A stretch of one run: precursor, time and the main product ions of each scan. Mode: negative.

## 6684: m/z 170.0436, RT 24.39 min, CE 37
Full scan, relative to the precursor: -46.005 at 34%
m/z 53.7765; I 59
m/z 69.2239; I 53
m/z 88.4917; I 58
m/z 94.7260; I 57
m/z 96.4498; I 77
m/z 100.6964; I 67
m/z 102.0560; I 1000
m/z 114.2909; I 50
m/z 128.0353; I 286
m/z 128.9940; I 71
m/z 160.7064; I 62

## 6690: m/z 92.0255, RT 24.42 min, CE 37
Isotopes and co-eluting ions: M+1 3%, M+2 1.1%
m/z 65.0145; I 1000
m/z 71.2786; I 29
m/z 92.0254; I 208

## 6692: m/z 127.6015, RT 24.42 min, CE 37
m/z 54.4538; I 847
m/z 64.8513; I 1000
m/z 79.8821; I 846

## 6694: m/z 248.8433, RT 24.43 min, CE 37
m/z 98.9491; I 1000
m/z 112.9856; I 32
m/z 126.9051; I 113
m/z 248.8435; I 179

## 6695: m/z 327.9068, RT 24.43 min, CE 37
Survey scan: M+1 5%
m/z 126.9051; I 1000

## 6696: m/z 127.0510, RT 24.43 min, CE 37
m/z 126.9052; I 1000

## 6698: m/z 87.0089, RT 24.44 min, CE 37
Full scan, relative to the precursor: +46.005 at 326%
m/z 52.5783; I 182
m/z 59.9031; I 194
m/z 62.7530; I 211
m/z 71.2575; I 1000
m/z 87.0089; I 237

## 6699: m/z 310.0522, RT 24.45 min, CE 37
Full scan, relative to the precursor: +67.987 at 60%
m/z 58.8877; I 174
m/z 66.0617; I 139
m/z 71.9202; I 163
m/z 98.9492; I 172
m/z 102.0562; I 833
m/z 126.9054; I 1000
m/z 153.9743; I 157
m/z 170.0439; I 370
m/z 174.0778; I 767

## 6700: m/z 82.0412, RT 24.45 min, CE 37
m/z 51.5722; I 901
m/z 72.9680; I 874
m/z 80.3061; I 744
m/z 82.0409; I 1000

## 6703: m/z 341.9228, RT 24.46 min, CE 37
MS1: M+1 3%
m/z 64.5576; I 21
m/z 71.3102; I 107
m/z 126.9050; I 1000
m/z 232.2799; I 22
m/z 328.5700; I 23

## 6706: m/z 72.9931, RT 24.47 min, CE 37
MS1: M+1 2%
m/z 62.0863; I 222
m/z 72.9930; I 1000

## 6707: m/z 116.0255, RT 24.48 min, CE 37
m/z 72.5002; I 159
m/z 73.0295; I 1000
m/z 90.0099; I 265
m/z 108.0505; I 104

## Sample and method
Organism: Mus musculus
MS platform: Thermo Q Exactive Plus Orbitrap
Preparation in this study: Hepatocytes extracted on dry ice with 80:20 methanol:water, dried, reconstituted in acetonitrile:methanol:water; mixed mode HILICpak VT50 2D column, Q Exactive Plus, negative ESI, full MS 65-975 m/z.
Treatment: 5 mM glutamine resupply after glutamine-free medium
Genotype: GLS2 knockout
Time: 60 min after glutamine
Material: primary hepatocytes
Sample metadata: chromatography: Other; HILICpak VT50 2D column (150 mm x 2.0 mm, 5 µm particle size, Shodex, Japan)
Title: GLS2KO vs WT mouse hepatocytes
Repository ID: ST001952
